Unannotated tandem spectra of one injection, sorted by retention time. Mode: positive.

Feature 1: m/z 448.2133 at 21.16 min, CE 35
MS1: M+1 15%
145.1631 : 0.05
155.1384 : 0.01
162.0372 : 0.07
173.1505 : 0.13
199.1579 : 0.01
216.1563 : 0.03
302.1115 : 0.39
319.1408 : 1.00
373.2206 : 0.18
430.2713 : 0.04

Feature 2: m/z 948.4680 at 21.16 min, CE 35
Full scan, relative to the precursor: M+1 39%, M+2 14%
435.2041 : 0.01
507.2374 : 0.01
519.3057 : 0.03
606.2501 : 0.03
732.4196 : 0.01
750.3141 : 0.03
870.5535 : 0.01
888.3183 : 1.00
930.4290 : 0.04

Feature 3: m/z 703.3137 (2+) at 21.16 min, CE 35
362.8300 : 0.41
593.0059 : 0.34
616.1876 : 0.42
628.4478 : 0.28
644.4727 : 0.31
646.1086 : 0.26
680.9937 : 0.33
685.2404 : 1.00
794.8130 : 0.29
943.9218 : 0.44

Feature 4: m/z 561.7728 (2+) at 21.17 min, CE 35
255.3478 : 0.27
399.4651 : 0.63
432.2044 : 0.28
474.3331 : 1.00
475.0417 : 0.30
496.9144 : 0.32
512.2004 : 0.32
533.4645 : 0.83
543.3522 : 0.33
691.0174 : 0.28

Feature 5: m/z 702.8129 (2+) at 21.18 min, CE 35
378.2924 : 0.47
505.2573 : 0.30
541.1857 : 0.57
571.0063 : 0.25
641.1901 : 0.30
684.1081 : 1.00
685.1467 : 0.34
693.2228 : 0.33
842.4788 : 0.45
963.2264 : 0.54

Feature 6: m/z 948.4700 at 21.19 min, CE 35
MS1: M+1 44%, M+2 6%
435.2504 : 0.02
507.2776 : 0.02
519.2724 : 0.02
558.9604 : 0.01
606.2032 : 0.03
732.3813 : 0.01
750.5016 : 0.03
870.4767 : 0.01
888.3306 : 1.00
930.4178 : 0.06

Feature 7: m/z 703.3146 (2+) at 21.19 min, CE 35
508.8564 : 0.17
530.8203 : 0.17
541.1420 : 0.60
593.4490 : 0.28
617.4315 : 0.14
618.4589 : 0.17
629.6729 : 0.42
676.7061 : 0.21
685.2707 : 1.00
962.9230 : 0.22

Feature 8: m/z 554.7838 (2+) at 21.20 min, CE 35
390.4942 : 0.30
433.2644 : 0.37
461.2468 : 0.58
519.9030 : 0.62
536.2925 : 0.94
542.4357 : 1.00
548.2149 : 0.29
632.6993 : 0.36
639.0085 : 0.31
691.3463 : 0.37

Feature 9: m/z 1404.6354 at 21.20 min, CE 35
726.4181 : 0.49
786.3653 : 0.10
888.3533 : 0.35
948.3171 : 0.13
1182.4821 : 0.05
1212.4426 : 0.06
1242.3638 : 0.04
1272.3517 : 0.06
1344.4290 : 1.00
1386.4963 : 0.09

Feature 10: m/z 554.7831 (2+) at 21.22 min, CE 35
529.2675 : 0.31
533.0810 : 0.41
536.2431 : 0.64
536.9771 : 0.60
538.4695 : 0.61
542.6045 : 0.64
576.2083 : 0.31
682.6476 : 0.30
691.2535 : 1.00
699.7000 : 0.27

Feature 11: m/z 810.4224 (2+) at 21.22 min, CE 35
666.4903 : 0.10
680.0202 : 0.52
722.6295 : 0.14
736.5714 : 1.00
737.4166 : 0.13
788.0876 : 0.19
1065.4463 : 0.09
1164.5087 : 0.16
1165.5037 : 0.10
1221.4719 : 0.07

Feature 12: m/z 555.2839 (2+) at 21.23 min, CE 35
394.3870 : 0.66
407.2830 : 0.38
482.3950 : 0.30
486.2657 : 0.35
490.9101 : 0.36
528.5821 : 0.43
535.1840 : 0.35
538.3021 : 1.00
677.5395 : 0.45
726.4466 : 0.32

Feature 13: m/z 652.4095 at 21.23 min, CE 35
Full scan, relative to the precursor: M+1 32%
435.2971 : 0.01
545.3151 : 0.07
574.5031 : 0.11
592.3681 : 1.00
634.3749 : 0.09

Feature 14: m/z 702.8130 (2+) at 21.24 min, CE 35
367.6705 : 0.29
486.3077 : 0.64
531.3483 : 0.36
540.7944 : 0.55
548.8483 : 0.41
553.7556 : 0.53
573.2109 : 0.37
576.7977 : 0.44
671.2285 : 0.36
684.3783 : 1.00

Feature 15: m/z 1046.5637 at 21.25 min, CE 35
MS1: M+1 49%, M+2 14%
410.4948 : 0.01
914.4734 : 0.02
1028.4608 : 1.00
1029.4902 : 0.05

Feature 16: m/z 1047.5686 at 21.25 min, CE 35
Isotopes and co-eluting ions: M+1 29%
1029.4668 : 1.00
1030.4248 : 0.03

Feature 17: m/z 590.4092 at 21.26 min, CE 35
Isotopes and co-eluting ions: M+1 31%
255.2036 : 0.14
273.1830 : 0.02
435.2204 : 0.02
561.2883 : 0.02
572.3867 : 1.00
573.3731 : 0.07

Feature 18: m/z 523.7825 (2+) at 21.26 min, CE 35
360.4589 : 0.19
374.3663 : 0.19
375.3591 : 0.47
376.3103 : 1.00
383.4861 : 0.19
392.0970 : 0.18
394.0755 : 0.85
449.8298 : 0.20
505.1942 : 0.75
506.3423 : 0.18

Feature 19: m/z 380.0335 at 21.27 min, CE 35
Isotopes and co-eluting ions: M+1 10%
311.9392 : 1.00

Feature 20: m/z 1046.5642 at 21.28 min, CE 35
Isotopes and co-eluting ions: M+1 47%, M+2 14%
410.3167 : 0.01
914.4720 : 0.02
1028.5115 : 1.00
1029.4023 : 0.04

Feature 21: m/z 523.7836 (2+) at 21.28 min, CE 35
361.3299 : 0.20
374.2745 : 0.20
375.2267 : 0.48
376.1485 : 1.00
393.1263 : 0.23
394.2087 : 0.71
442.5704 : 0.21
449.8830 : 0.40
505.1304 : 0.75
506.2166 : 0.34

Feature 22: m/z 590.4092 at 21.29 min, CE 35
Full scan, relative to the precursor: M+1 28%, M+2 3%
255.2334 : 0.15
273.2863 : 0.02
435.2550 : 0.02
561.3425 : 0.04
572.4166 : 1.00
573.4064 : 0.06

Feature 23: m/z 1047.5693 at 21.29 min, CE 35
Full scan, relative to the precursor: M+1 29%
915.3768 : 0.01
1029.4917 : 1.00
1030.4686 : 0.03

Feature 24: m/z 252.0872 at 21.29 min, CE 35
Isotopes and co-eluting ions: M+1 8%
206.0784 : 0.96
207.2169 : 0.01
233.9743 : 1.00

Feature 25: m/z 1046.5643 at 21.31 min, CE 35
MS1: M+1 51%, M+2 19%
410.4768 : 0.02
914.5151 : 0.02
1028.5070 : 1.00
1029.5288 : 0.04

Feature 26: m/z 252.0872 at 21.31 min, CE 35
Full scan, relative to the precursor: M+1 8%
206.0801 : 1.00
207.2407 : 0.01
233.9725 : 0.98

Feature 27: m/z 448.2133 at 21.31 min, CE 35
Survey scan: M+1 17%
145.1823 : 0.05
162.1308 : 0.09
173.1922 : 0.08
199.2306 : 0.03
216.1767 : 0.06
302.1033 : 0.29
319.1920 : 1.00
373.3220 : 0.10
430.0172 : 0.03

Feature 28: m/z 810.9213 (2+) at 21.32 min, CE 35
666.0150 : 0.15
680.0731 : 0.44
722.6138 : 0.14
736.5691 : 1.00
737.4259 : 0.10
788.1038 : 0.18
793.2810 : 0.08
1065.5117 : 0.08
1164.4908 : 0.16
1165.5247 : 0.10

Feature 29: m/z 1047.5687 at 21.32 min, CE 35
915.6056 : 0.02
1029.5148 : 1.00
1030.4901 : 0.02

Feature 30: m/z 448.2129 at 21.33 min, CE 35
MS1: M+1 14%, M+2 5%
145.1201 : 0.07
155.1658 : 0.02
162.0387 : 0.08
173.1110 : 0.07
199.2520 : 0.02
216.2440 : 0.05
302.1342 : 0.26
319.1157 : 1.00
373.1815 : 0.08
430.2146 : 0.04

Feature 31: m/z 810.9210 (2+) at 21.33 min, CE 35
665.9833 : 0.22
680.0211 : 0.85
722.6078 : 0.21
736.2980 : 1.00
736.9756 : 0.84
788.0498 : 0.29
793.6140 : 0.13
1065.4694 : 0.13
1164.5159 : 0.31
1165.5459 : 0.15

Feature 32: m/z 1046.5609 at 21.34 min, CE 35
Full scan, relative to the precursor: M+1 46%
410.4822 : 0.01
572.4811 : 0.01
914.6841 : 0.01
1028.5090 : 1.00
1029.5605 : 0.04

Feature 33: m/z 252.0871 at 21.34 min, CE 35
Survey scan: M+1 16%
206.0169 : 0.93
207.2003 : 0.02
233.9773 : 1.00

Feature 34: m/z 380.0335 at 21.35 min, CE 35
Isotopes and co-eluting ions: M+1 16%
311.9865 : 1.00

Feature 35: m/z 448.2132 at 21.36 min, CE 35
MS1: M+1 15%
145.1004 : 0.05
155.1219 : 0.02
162.0661 : 0.09
173.0498 : 0.08
199.1264 : 0.02
216.0882 : 0.06
302.0290 : 0.26
319.1191 : 1.00
373.2298 : 0.08
430.2000 : 0.03

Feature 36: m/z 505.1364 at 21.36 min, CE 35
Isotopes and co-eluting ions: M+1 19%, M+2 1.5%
383.2395 : 0.11
416.3672 : 0.11
419.8612 : 0.08
430.3655 : 0.68
431.4831 : 0.30
444.3094 : 0.90
445.3491 : 1.00
460.1390 : 0.09
486.3418 : 0.20
487.2366 : 0.32

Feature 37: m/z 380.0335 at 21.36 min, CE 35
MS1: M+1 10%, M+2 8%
311.9478 : 1.00

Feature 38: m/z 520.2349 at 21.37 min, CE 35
179.1271 : 0.01
270.2286 : 0.02
288.2542 : 0.04
308.1243 : 0.01
355.1826 : 0.01
373.2273 : 1.00
391.1122 : 0.11
445.2634 : 0.01
502.1634 : 0.07

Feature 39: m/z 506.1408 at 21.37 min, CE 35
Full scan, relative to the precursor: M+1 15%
321.0644 : 0.28
344.2868 : 0.85
359.2195 : 0.83
432.5092 : 0.45
445.4469 : 0.68
446.2568 : 0.72
460.0101 : 0.20
470.4118 : 0.32
483.1693 : 0.34
488.1819 : 1.00

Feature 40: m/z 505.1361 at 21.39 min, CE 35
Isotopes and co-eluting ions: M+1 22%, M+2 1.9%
163.2097 : 0.08
273.2802 : 0.09
287.3458 : 0.07
307.0677 : 0.07
325.0872 : 0.07
430.3750 : 0.53
431.2909 : 0.34
444.3300 : 0.90
445.4317 : 1.00
486.9792 : 0.20

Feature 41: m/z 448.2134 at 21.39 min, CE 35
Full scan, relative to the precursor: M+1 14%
145.1583 : 0.05
162.0531 : 0.10
173.1839 : 0.10
199.1352 : 0.03
216.2268 : 0.07
302.0739 : 0.29
319.1686 : 1.00
373.2948 : 0.08
430.2214 : 0.03

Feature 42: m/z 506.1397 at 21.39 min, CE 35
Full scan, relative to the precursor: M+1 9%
359.1010 : 0.23
431.3366 : 0.24
432.9620 : 0.26
445.4626 : 0.83
446.3378 : 0.65
470.1344 : 0.26
475.9122 : 0.23
485.9269 : 0.38
488.0762 : 1.00
496.7188 : 0.24

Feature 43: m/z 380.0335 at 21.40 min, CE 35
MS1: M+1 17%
311.9393 : 1.00

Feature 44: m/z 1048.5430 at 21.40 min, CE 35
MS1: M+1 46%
394.4644 : 0.07
412.3167 : 0.24
430.3061 : 0.22
574.3475 : 0.15
592.4524 : 0.24
754.3329 : 0.06
886.5824 : 0.13
916.3114 : 0.17
1029.7764 : 0.24
1030.4763 : 1.00

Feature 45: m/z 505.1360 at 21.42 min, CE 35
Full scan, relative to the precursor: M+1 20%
324.9888 : 0.09
329.4005 : 0.08
415.2584 : 0.07
430.2740 : 0.41
431.4604 : 0.16
444.3460 : 1.00
445.2726 : 0.64
469.0738 : 0.08
486.3333 : 0.11
487.1951 : 0.31

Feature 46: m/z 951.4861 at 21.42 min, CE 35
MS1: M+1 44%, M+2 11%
474.4054 : 0.09
553.1858 : 0.12
752.2766 : 0.10
759.7147 : 0.16
795.2571 : 0.15
813.3051 : 0.10
851.2127 : 0.16
870.0049 : 0.24
891.5942 : 1.00
933.3056 : 0.24

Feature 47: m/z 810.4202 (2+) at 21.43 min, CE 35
666.0417 : 0.13
680.0911 : 0.45
722.5994 : 0.11
736.5684 : 1.00
737.4078 : 0.09
787.8024 : 0.09
788.4819 : 0.08
1164.4657 : 0.16
1165.4578 : 0.11
1221.5488 : 0.07

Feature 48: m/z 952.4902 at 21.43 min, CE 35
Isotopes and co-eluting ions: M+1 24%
546.0788 : 0.51
610.1627 : 0.66
800.3945 : 0.51
839.6598 : 0.77
847.9488 : 0.64
871.5283 : 1.00
892.2969 : 0.93
919.4166 : 0.74
920.4885 : 0.59
934.4140 : 1.00

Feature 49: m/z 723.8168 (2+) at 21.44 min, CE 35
542.4568 : 0.11
543.3280 : 0.10
561.1667 : 0.12
589.8647 : 0.10
685.6485 : 0.18
687.2751 : 0.15
705.2388 : 0.47
706.5001 : 1.00
793.0975 : 0.12
991.2842 : 0.11

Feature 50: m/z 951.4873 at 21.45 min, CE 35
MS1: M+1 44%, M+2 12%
629.1462 : 0.33
711.2782 : 0.34
750.3919 : 0.36
789.3594 : 1.00
804.3608 : 0.52
854.5558 : 0.34
861.1341 : 0.57
891.2863 : 0.70
891.9738 : 0.65
933.3275 : 0.73

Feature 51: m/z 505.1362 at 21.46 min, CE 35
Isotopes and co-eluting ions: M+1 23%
412.3696 : 0.10
416.3650 : 0.15
430.4529 : 0.57
431.3560 : 0.24
444.3101 : 1.00
445.3159 : 0.55
469.2785 : 0.12
486.4108 : 0.32
487.2972 : 0.21
495.8811 : 0.12

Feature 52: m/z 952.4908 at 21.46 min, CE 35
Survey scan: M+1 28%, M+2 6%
325.7508 : 0.25
586.4836 : 0.14
750.5568 : 0.35
752.6487 : 0.25
790.0745 : 0.22
823.0772 : 0.18
861.4333 : 0.25
892.4448 : 1.00
920.3683 : 0.28
934.2972 : 0.44

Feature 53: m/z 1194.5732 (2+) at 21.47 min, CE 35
504.3176 : 0.37
804.4821 : 0.37
885.2654 : 0.70
966.4883 : 1.00
1032.4922 : 0.38
1083.4213 : 0.38
1113.3508 : 0.73
1128.4740 : 0.46
1176.6344 : 0.92
1722.5232 : 0.41

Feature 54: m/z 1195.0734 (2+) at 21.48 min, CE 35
666.3631 : 0.25
804.3918 : 0.24
885.3302 : 0.65
966.5878 : 0.56
1032.3745 : 0.19
1047.4065 : 0.21
1104.4019 : 0.26
1113.4503 : 1.00
1266.4414 : 0.18
1722.5538 : 0.22

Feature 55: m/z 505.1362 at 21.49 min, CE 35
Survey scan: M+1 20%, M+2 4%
343.1959 : 0.03
383.4243 : 0.05
384.4391 : 0.02
412.2873 : 0.10
430.3214 : 1.00
431.4238 : 0.25
444.3962 : 0.15
445.3892 : 0.07
486.4301 : 0.12
487.4098 : 0.04

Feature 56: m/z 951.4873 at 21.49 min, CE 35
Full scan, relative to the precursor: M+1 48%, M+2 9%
573.5745 : 0.14
608.7107 : 0.23
753.3434 : 0.28
875.0618 : 0.33
890.7278 : 0.16
891.4345 : 1.00
893.3065 : 0.39
915.4960 : 0.19
932.9004 : 0.65
933.6841 : 0.17

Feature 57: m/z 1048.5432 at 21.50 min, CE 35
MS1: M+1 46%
412.2971 : 0.43
430.3854 : 0.30
435.2018 : 0.10
574.4851 : 0.21
592.3888 : 0.29
886.5225 : 0.12
898.5167 : 0.13
916.1013 : 0.16
916.7578 : 0.13
1030.3990 : 1.00

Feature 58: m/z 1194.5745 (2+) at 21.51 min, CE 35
666.3219 : 0.49
774.6158 : 0.46
804.6502 : 0.70
855.7620 : 0.35
885.6653 : 1.00
966.6790 : 0.90
1032.5869 : 0.44
1113.5696 : 0.68
1128.6138 : 0.33
1176.4841 : 0.49

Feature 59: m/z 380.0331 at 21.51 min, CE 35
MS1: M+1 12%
311.9013 : 1.00

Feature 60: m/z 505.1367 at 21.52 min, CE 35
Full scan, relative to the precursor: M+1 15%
273.1950 : 0.02
383.2819 : 0.04
384.3438 : 0.01
412.3093 : 0.10
413.3548 : 0.04
430.3406 : 1.00
431.3914 : 0.29
444.3188 : 0.01
486.3523 : 0.07
487.3639 : 0.02

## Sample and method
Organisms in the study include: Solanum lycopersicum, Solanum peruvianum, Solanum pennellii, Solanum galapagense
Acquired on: LTQ-FT (Thermo Fisher Scientific)
Run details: organism: Solanum peruvianum; tissue: fruit; cultivar: LA3858
Data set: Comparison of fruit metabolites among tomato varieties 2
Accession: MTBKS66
